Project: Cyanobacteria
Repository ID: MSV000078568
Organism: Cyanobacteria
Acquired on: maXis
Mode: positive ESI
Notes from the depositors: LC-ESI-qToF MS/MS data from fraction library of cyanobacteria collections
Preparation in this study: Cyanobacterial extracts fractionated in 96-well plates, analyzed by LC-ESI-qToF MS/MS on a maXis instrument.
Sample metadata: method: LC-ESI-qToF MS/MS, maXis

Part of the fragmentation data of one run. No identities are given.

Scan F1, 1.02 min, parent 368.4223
mass:
145.982; 220.932; 228.085; 243.945; 251.184; 268.257; 300.889; 301.224; 308.976; 318.152; 329.245; 349.160; 366.312; 368.424
RA:
0.04; 0.05; 0.04; 0.04; 0.05; 0.05; 0.04; 0.04; 0.04; 0.04; 0.04; 0.04; 0.06; 1.00

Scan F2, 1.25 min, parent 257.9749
mass:
134.955; 150.946; 152.965; 162.975; 178.946; 179.111; 179.952; 179.962; 180.942; 181.119; 196.958; 197.975; 219.945; 255.161
RA:
0.51; 0.13; 0.18; 0.16; 1.00; 0.09; 0.13; 0.20; 0.16; 0.10; 0.13; 0.14; 0.10; 0.10

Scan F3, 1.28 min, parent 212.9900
mass:
90.989; 97.995; 107.000; 116.004; 137.000; 137.073; 138.000; 143.995; 144.048; 146.006; 146.996; 151.016; 152.991; 176.007
RA:
0.08; 0.43; 0.34; 0.42; 1.00; 0.08; 0.10; 0.07; 0.09; 0.62; 0.07; 0.09; 0.09; 0.17

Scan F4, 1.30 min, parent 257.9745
mass:
120.931; 123.114; 125.134; 134.956; 178.945; 179.957; 182.949; 186.956; 192.060; 196.956; 197.974; 207.996; 215.989; 256.261
RA:
0.08; 0.10; 0.08; 0.51; 1.00; 0.17; 0.08; 0.08; 0.09; 0.45; 0.08; 0.09; 0.08; 0.11

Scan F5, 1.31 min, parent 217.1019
mass:
90.986; 97.994; 107.000; 116.004; 137.000; 137.999; 139.001; 146.007; 147.005; 148.003; 159.008; 176.007; 178.946; 217.103
RA:
0.08; 0.30; 0.19; 0.08; 1.00; 0.25; 0.23; 0.33; 0.11; 0.08; 0.12; 0.18; 0.08; 0.14

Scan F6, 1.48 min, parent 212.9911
mass:
97.995; 99.986; 107.001; 116.005; 116.968; 122.968; 125.014; 125.995; 137.001; 146.006; 147.012; 166.036; 169.052; 176.009
RA:
0.19; 0.07; 0.37; 0.13; 0.07; 0.08; 0.07; 0.07; 1.00; 0.23; 0.07; 0.07; 0.08; 0.22

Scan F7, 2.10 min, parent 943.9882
mass:
233.028; 279.011; 359.222; 452.124; 625.744; 784.405; 819.862; 943.994
RA:
0.07; 0.07; 0.07; 0.10; 0.10; 0.10; 0.07; 1.00

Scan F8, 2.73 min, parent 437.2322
mass:
142.972; 189.021; 224.063; 283.068; 287.036; 288.958; 329.023; 340.048; 343.038; 358.901; 358.967; 362.204; 368.072; 437.235
RA:
0.08; 0.08; 0.08; 0.09; 0.09; 0.08; 0.10; 0.08; 0.08; 0.11; 0.09; 0.08; 0.08; 1.00

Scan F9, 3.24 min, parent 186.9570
mass:
101.008; 103.062; 105.033; 109.981; 109.995; 117.013; 117.908; 141.077; 142.078; 146.063; 154.986; 158.960; 184.959; 186.956
RA:
0.03; 0.03; 0.19; 0.03; 0.03; 0.04; 0.03; 0.03; 0.03; 0.04; 0.03; 0.03; 0.46; 1.00

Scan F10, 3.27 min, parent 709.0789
mass:
148.986; 165.013; 263.126; 285.109; 286.110; 315.293; 363.173; 365.035; 366.035; 367.033; 368.035; 369.046; 707.072; 709.077
RA:
0.15; 0.09; 0.06; 1.00; 0.22; 0.05; 0.06; 0.95; 0.25; 0.99; 0.12; 0.06; 0.11; 0.37

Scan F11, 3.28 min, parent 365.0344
mass:
109.062; 137.061; 143.034; 165.014; 263.126; 264.126; 285.109; 286.114; 287.129; 347.185; 349.196; 363.170; 363.242; 365.035
RA:
0.04; 0.04; 0.05; 0.06; 0.07; 0.04; 1.00; 0.08; 0.06; 0.07; 0.06; 0.07; 0.10; 0.25

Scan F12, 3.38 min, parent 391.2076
mass:
119.085; 149.020; 161.141; 167.106; 183.118; 207.103; 249.144; 259.129; 303.119; 357.207; 373.192; 389.193; 389.264; 391.208
RA:
0.12; 0.10; 0.12; 0.16; 0.11; 0.15; 0.16; 0.18; 0.10; 0.14; 0.21; 0.42; 0.16; 1.00

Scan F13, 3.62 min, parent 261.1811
mass:
105.072; 133.070; 147.118; 157.102; 165.019; 175.008; 178.945; 181.123; 184.028; 199.133; 242.129; 254.141; 259.168; 261.182
RA:
0.05; 0.05; 0.06; 0.05; 0.05; 0.04; 0.06; 0.09; 0.06; 0.05; 0.05; 0.05; 0.17; 1.00

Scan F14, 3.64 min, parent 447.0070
mass:
121.918; 137.001; 219.100; 236.058; 267.712; 297.975; 317.137; 377.225; 421.086; 429.272; 445.009; 445.191; 445.253; 447.009
RA:
0.06; 0.05; 0.06; 0.05; 0.05; 0.05; 0.07; 0.05; 0.05; 0.05; 0.94; 0.06; 0.18; 1.00

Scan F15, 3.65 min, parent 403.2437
mass:
118.950; 145.098; 153.040; 156.068; 200.149; 229.120; 262.080; 283.155; 305.146; 323.152; 324.156; 341.168; 401.233; 403.243
RA:
0.09; 0.09; 0.09; 0.09; 0.10; 0.10; 0.11; 0.10; 0.11; 0.17; 0.13; 0.19; 0.20; 1.00

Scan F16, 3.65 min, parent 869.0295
mass:
277.010; 326.893; 399.219; 445.009; 445.185; 446.016; 447.010; 447.124; 448.011; 449.006; 500.849; 510.974; 866.446; 869.039
RA:
0.05; 0.05; 0.05; 0.62; 0.05; 0.17; 1.00; 0.05; 0.16; 0.07; 0.06; 0.05; 0.05; 0.10

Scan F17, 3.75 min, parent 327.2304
mass:
90.112; 113.026; 121.103; 123.114; 135.009; 135.079; 157.102; 177.091; 192.089; 201.028; 234.126; 249.124; 288.143; 310.127
RA:
0.42; 0.34; 0.96; 0.52; 0.36; 0.37; 0.45; 0.50; 0.37; 1.00; 0.36; 0.37; 0.41; 0.37

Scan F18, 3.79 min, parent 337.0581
mass:
131.084; 137.099; 229.159; 237.135; 255.135; 257.979; 258.282; 259.164; 261.179; 303.228; 317.207; 335.061; 335.220; 337.057
RA:
0.11; 0.10; 0.10; 0.08; 0.31; 0.12; 0.08; 0.24; 0.13; 0.08; 0.09; 0.58; 0.09; 1.00

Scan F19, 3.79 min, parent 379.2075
mass:
98.974; 148.092; 169.072; 177.086; 182.060; 189.075; 231.130; 261.148; 273.089; 301.188; 313.169; 344.224; 377.229; 379.206
RA:
0.13; 0.11; 0.12; 0.12; 0.10; 0.11; 0.17; 0.17; 0.10; 0.10; 0.10; 0.12; 0.32; 1.00

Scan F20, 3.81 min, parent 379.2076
mass:
129.069; 177.085; 178.094; 215.142; 247.166; 251.161; 261.143; 293.174; 301.188; 317.208; 329.203; 345.231; 377.226; 379.208
RA:
0.03; 0.07; 0.03; 0.04; 0.04; 0.04; 0.04; 0.04; 0.03; 0.03; 0.04; 0.04; 0.22; 1.00

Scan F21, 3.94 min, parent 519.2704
mass:
148.953; 157.062; 167.101; 267.169; 268.136; 271.129; 272.133; 283.912; 289.139; 296.205; 302.118; 490.476; 498.501; 507.496
RA:
0.06; 0.07; 0.08; 0.06; 0.07; 1.00; 0.33; 0.06; 0.12; 0.08; 0.08; 0.07; 0.09; 0.14

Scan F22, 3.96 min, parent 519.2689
mass:
151.069; 203.145; 253.120; 264.145; 271.128; 272.131; 289.138; 305.125; 343.189; 393.663; 400.018; 437.979; 504.279; 517.395
RA:
0.09; 0.09; 0.08; 0.12; 1.00; 0.30; 0.12; 0.09; 0.09; 0.09; 0.11; 0.09; 0.09; 0.11

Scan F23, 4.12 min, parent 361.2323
mass:
117.067; 121.099; 143.086; 145.098; 165.128; 173.133; 177.087; 211.115; 261.175; 267.175; 329.216; 341.209; 359.219; 361.233
RA:
0.18; 0.21; 0.15; 0.16; 0.40; 0.17; 0.15; 0.17; 0.19; 0.15; 0.15; 0.38; 0.54; 1.00

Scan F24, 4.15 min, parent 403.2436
mass:
165.106; 209.097; 219.075; 221.114; 222.118; 223.140; 230.103; 239.095; 249.166; 280.066; 318.169; 358.095; 401.228; 403.245
RA:
0.04; 0.04; 0.04; 0.33; 0.11; 0.04; 0.04; 0.04; 0.04; 0.04; 0.04; 0.04; 0.33; 1.00

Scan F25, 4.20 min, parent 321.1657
mass:
140.015; 162.972; 180.982; 240.987; 241.155; 242.986; 253.152; 276.209; 291.150; 303.174; 303.226; 319.225; 319.292; 321.166
RA:
0.04; 0.24; 0.08; 0.14; 0.10; 0.06; 0.05; 0.04; 0.05; 0.04; 0.05; 0.07; 0.04; 1.00

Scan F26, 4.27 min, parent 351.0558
mass:
145.102; 149.883; 151.077; 163.120; 193.086; 206.188; 237.147; 282.863; 311.112; 317.105; 331.070; 332.073; 349.193; 351.056
RA:
0.03; 0.03; 0.03; 0.03; 0.03; 0.03; 0.03; 0.03; 0.03; 0.03; 0.08; 0.07; 0.07; 1.00

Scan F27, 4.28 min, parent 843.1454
mass:
522.083; 522.586; 523.086; 531.092; 532.089; 532.591; 533.088; 677.112; 677.612; 678.111; 678.616; 679.115; 679.614; 680.112
RA:
0.91; 0.51; 0.62; 0.63; 0.50; 0.60; 0.52; 0.66; 0.60; 1.00; 0.84; 0.72; 0.51; 0.37

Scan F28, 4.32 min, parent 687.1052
mass:
231.137; 329.071; 352.057; 353.054; 354.058; 355.058; 359.213; 361.232; 371.066; 372.068; 373.069; 683.119; 684.122; 685.105
RA:
0.02; 0.03; 0.03; 1.00; 0.42; 0.10; 0.02; 0.04; 0.12; 0.05; 0.02; 0.08; 0.07; 0.04

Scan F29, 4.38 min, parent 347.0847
mass:
113.025; 121.102; 133.099; 137.058; 145.097; 161.101; 185.131; 213.124; 329.074; 330.075; 331.072; 332.075; 345.204; 345.243
RA:
0.13; 0.11; 0.09; 0.11; 0.08; 0.09; 0.10; 0.11; 1.00; 0.25; 0.84; 0.19; 0.09; 0.11

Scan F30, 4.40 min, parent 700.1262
mass:
157.101; 215.142; 233.151; 369.026; 427.042; 445.054; 447.049; 465.062; 534.598; 535.091; 535.596; 536.090; 536.590; 537.091
RA:
0.28; 0.41; 0.43; 0.40; 0.68; 0.46; 0.97; 0.36; 0.28; 1.00; 0.44; 0.71; 0.74; 0.51

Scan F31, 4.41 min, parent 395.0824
mass:
157.101; 215.144; 233.152; 255.135; 256.135; 335.061; 337.059; 351.055; 352.060; 353.054; 354.055; 369.066; 371.064; 395.083
RA:
0.05; 0.06; 0.06; 0.15; 0.05; 0.05; 0.05; 0.51; 0.12; 1.00; 0.18; 0.05; 0.15; 0.94

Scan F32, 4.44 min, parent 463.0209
mass:
123.010; 135.051; 147.112; 245.139; 249.150; 261.085; 272.136; 287.056; 289.093; 345.207; 351.057; 353.048; 364.898; 463.022
RA:
0.11; 0.37; 0.18; 0.12; 0.17; 0.12; 0.11; 0.13; 0.11; 0.11; 0.11; 0.18; 0.12; 1.00

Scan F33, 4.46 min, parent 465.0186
mass:
135.051; 195.080; 219.095; 223.122; 251.163; 313.183; 327.202; 341.164; 353.056; 365.020; 448.318; 449.285; 463.020; 465.018
RA:
0.17; 0.05; 0.08; 0.06; 0.07; 0.05; 0.06; 0.05; 0.09; 0.05; 0.05; 0.08; 0.89; 1.00

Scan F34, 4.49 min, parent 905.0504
mass:
271.131; 290.132; 329.145; 343.027; 353.053; 384.099; 418.223; 463.021; 464.020; 465.017; 466.022; 467.014; 641.396; 808.203
RA:
0.13; 0.04; 0.04; 0.04; 0.07; 0.04; 0.05; 0.71; 0.14; 1.00; 0.21; 0.17; 0.04; 0.04

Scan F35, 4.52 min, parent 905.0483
mass:
129.057; 271.128; 272.132; 351.055; 352.060; 353.051; 463.019; 464.022; 465.019; 466.019; 467.014; 487.053; 792.327; 905.058
RA:
0.03; 0.04; 0.03; 0.06; 0.03; 0.03; 0.86; 0.19; 1.00; 0.18; 0.11; 0.03; 0.03; 0.05

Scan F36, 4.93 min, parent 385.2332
mass:
111.082; 149.093; 158.048; 163.046; 172.132; 191.186; 221.014; 227.034; 308.167; 309.202; 310.209; 325.164; 383.217; 385.237
RA:
0.08; 0.09; 0.08; 0.08; 0.09; 0.09; 0.09; 0.09; 0.08; 1.00; 0.18; 0.16; 0.34; 0.17

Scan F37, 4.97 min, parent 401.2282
mass:
177.089; 178.097; 219.095; 229.074; 259.129; 260.133; 269.148; 313.174; 314.185; 331.181; 355.187; 356.190; 383.220; 401.228
RA:
0.10; 0.14; 0.08; 0.10; 0.19; 0.10; 0.09; 0.15; 0.47; 0.20; 0.50; 0.19; 0.19; 1.00

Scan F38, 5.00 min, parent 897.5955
mass:
211.063; 229.072; 230.080; 307.154; 308.160; 313.176; 325.168; 326.170; 383.173; 479.263; 480.267; 611.381; 612.385; 613.391
RA:
1.00; 0.74; 0.13; 0.94; 0.22; 0.17; 0.63; 0.19; 0.48; 0.26; 0.20; 0.93; 0.38; 0.15

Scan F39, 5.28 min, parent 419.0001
mass:
136.087; 147.114; 159.117; 179.067; 191.065; 257.151; 258.157; 287.164; 288.158; 337.080; 339.075; 371.188; 417.003; 419.001
RA:
0.03; 0.02; 0.03; 0.05; 0.03; 0.06; 0.02; 0.03; 0.03; 0.02; 0.03; 0.02; 0.40; 1.00

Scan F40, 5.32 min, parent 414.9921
mass:
109.106; 119.088; 159.117; 199.148; 217.158; 235.164; 241.038; 257.150; 297.080; 299.081; 337.074; 339.077; 381.234; 414.992
RA:
0.22; 0.28; 0.64; 0.28; 0.47; 0.25; 0.21; 0.69; 0.56; 0.34; 0.32; 0.23; 0.25; 1.00

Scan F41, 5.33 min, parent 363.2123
mass:
91.040; 117.072; 137.071; 159.108; 197.092; 201.156; 225.017; 233.080; 237.132; 281.196; 327.141; 328.223; 361.237; 363.213
RA:
0.09; 0.11; 0.10; 0.14; 0.12; 0.10; 0.10; 0.10; 0.10; 0.11; 0.09; 0.15; 0.40; 1.00

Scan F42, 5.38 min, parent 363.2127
mass:
109.102; 116.046; 145.100; 158.963; 161.090; 223.143; 229.068; 229.162; 279.174; 297.183; 327.228; 327.303; 361.231; 363.213
RA:
0.04; 0.04; 0.04; 0.04; 0.06; 0.07; 0.04; 0.04; 0.05; 0.05; 0.05; 0.04; 0.15; 1.00

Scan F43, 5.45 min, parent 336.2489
mass:
159.113; 180.099; 181.132; 205.078; 206.114; 207.117; 237.114; 257.150; 258.278; 259.282; 263.299; 316.209; 317.178; 336.248
RA:
0.06; 0.10; 0.07; 0.09; 1.00; 0.26; 0.06; 0.07; 0.18; 0.10; 0.06; 0.06; 0.09; 0.33

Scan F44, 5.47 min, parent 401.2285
mass:
179.065; 190.095; 218.126; 219.100; 267.131; 299.153; 300.164; 315.156; 319.226; 355.150; 383.219; 384.225; 399.212; 401.228
RA:
0.10; 0.12; 0.11; 0.12; 0.19; 0.11; 0.12; 0.19; 0.10; 0.12; 0.10; 0.13; 0.24; 1.00

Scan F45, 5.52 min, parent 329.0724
mass:
105.068; 111.045; 117.070; 147.113; 159.117; 173.027; 187.148; 189.084; 239.141; 253.916; 281.189; 327.190; 327.238; 329.074
RA:
0.08; 0.07; 0.09; 0.08; 0.20; 0.08; 0.12; 0.11; 0.08; 0.09; 0.14; 0.10; 0.16; 1.00

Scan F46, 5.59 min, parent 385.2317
mass:
96.994; 147.119; 177.076; 215.116; 231.172; 259.105; 260.140; 283.272; 305.142; 309.196; 310.256; 383.099; 383.215; 385.233
RA:
0.06; 0.06; 0.05; 0.10; 0.06; 0.08; 0.05; 0.05; 0.06; 0.09; 0.06; 0.07; 0.35; 1.00

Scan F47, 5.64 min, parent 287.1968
mass:
95.077; 134.977; 159.124; 201.161; 203.179; 215.025; 216.203; 220.946; 221.141; 230.202; 233.083; 244.121; 272.189; 287.198
RA:
0.03; 0.02; 0.02; 0.04; 0.06; 0.04; 0.03; 0.03; 0.03; 0.03; 0.02; 0.02; 0.02; 1.00

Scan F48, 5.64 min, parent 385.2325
mass:
111.040; 151.113; 189.095; 218.136; 249.081; 274.119; 278.088; 309.197; 325.215; 344.245; 364.302; 381.444; 383.216; 385.234
RA:
0.06; 0.06; 0.08; 0.06; 0.06; 0.11; 0.06; 0.07; 0.11; 0.07; 0.06; 0.06; 0.08; 1.00

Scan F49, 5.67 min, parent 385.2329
mass:
122.054; 134.977; 138.121; 162.130; 181.196; 207.095; 230.797; 239.094; 269.166; 282.991; 327.159; 369.191; 383.221; 385.235
RA:
0.08; 0.11; 0.08; 0.10; 0.09; 0.09; 0.10; 0.10; 0.11; 0.08; 0.09; 0.08; 0.14; 1.00

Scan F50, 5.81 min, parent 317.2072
mass:
95.083; 109.100; 131.085; 140.852; 173.135; 222.000; 223.167; 273.118; 273.178; 274.182; 281.198; 302.226; 315.223; 317.209
RA:
0.07; 0.07; 0.07; 0.07; 0.07; 0.07; 0.10; 0.07; 0.08; 0.07; 0.08; 0.07; 0.10; 1.00

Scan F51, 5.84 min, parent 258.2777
mass:
110.945; 133.097; 137.103; 148.939; 174.146; 179.964; 199.109; 201.167; 217.158; 223.066; 256.179; 256.262; 256.296; 258.278
RA:
0.08; 0.08; 0.07; 0.09; 0.09; 0.14; 0.07; 0.12; 0.07; 0.08; 0.07; 0.07; 0.13; 1.00

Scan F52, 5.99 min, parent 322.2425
mass:
104.060; 119.091; 134.075; 135.116; 141.070; 141.126; 187.112; 193.098; 202.133; 218.140; 224.173; 301.221; 302.218; 322.239
RA:
0.52; 0.56; 0.83; 0.66; 0.98; 0.54; 0.96; 0.52; 0.67; 0.55; 0.53; 0.62; 0.84; 1.00

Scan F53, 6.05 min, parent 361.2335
mass:
131.055; 158.111; 169.096; 171.084; 187.146; 259.964; 271.130; 317.203; 329.243; 345.253; 359.214; 359.258; 359.681; 361.234
RA:
0.04; 0.04; 0.05; 0.04; 0.05; 0.04; 0.08; 0.05; 0.04; 0.06; 0.07; 0.05; 0.04; 1.00

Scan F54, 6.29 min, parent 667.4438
mass:
239.094; 257.105; 275.116; 335.188; 336.191; 353.199; 354.203; 357.172; 359.212; 369.193; 371.209; 386.235; 439.236; 535.331
RA:
1.00; 0.77; 0.13; 0.96; 0.17; 0.85; 0.19; 0.18; 0.13; 0.12; 0.36; 0.13; 0.51; 0.34

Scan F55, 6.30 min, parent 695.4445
mass:
191.066; 213.047; 234.117; 245.126; 359.218; 360.222; 361.236; 363.186; 381.199; 383.203; 384.206; 385.232; 386.235; 695.449
RA:
0.75; 0.13; 0.12; 0.13; 1.00; 0.33; 0.22; 0.17; 0.69; 0.45; 0.14; 0.76; 0.17; 0.20

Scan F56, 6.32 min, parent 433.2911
mass:
153.067; 163.158; 219.139; 235.128; 239.093; 257.106; 257.170; 277.143; 299.213; 333.177; 337.237; 359.213; 431.277; 433.293
RA:
0.06; 0.07; 0.06; 0.07; 0.16; 0.06; 0.07; 0.06; 0.07; 0.09; 0.15; 0.09; 0.14; 1.00

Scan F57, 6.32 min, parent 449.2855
mass:
60.082; 127.100; 155.105; 213.040; 257.180; 337.230; 341.205; 345.207; 375.180; 383.238; 429.310; 431.274; 432.279; 449.287
RA:
0.08; 0.08; 0.07; 0.08; 0.08; 0.10; 0.08; 0.10; 0.08; 0.08; 0.08; 0.20; 0.08; 1.00

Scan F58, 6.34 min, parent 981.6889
mass:
239.094; 251.092; 257.106; 275.117; 335.188; 336.189; 353.198; 359.215; 371.208; 535.330; 536.332; 667.444; 668.446; 669.447
RA:
0.61; 0.19; 0.59; 0.23; 0.76; 0.16; 0.62; 0.21; 0.29; 0.52; 0.14; 1.00; 0.30; 0.16

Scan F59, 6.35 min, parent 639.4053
mass:
96.093; 131.082; 187.091; 211.098; 292.187; 303.233; 323.122; 337.228; 353.195; 363.213; 363.250; 385.240; 553.297; 639.406
RA:
0.07; 0.06; 0.07; 0.06; 0.07; 0.11; 0.06; 0.07; 0.09; 0.07; 0.07; 0.08; 0.07; 1.00

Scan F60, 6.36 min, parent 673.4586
mass:
232.144; 235.128; 236.133; 245.109; 257.111; 258.113; 273.144; 337.232; 359.216; 360.219; 361.233; 362.236; 363.213; 385.241
RA:
0.31; 0.28; 0.18; 0.32; 0.30; 0.18; 0.23; 0.65; 1.00; 0.19; 0.53; 0.33; 0.23; 0.19
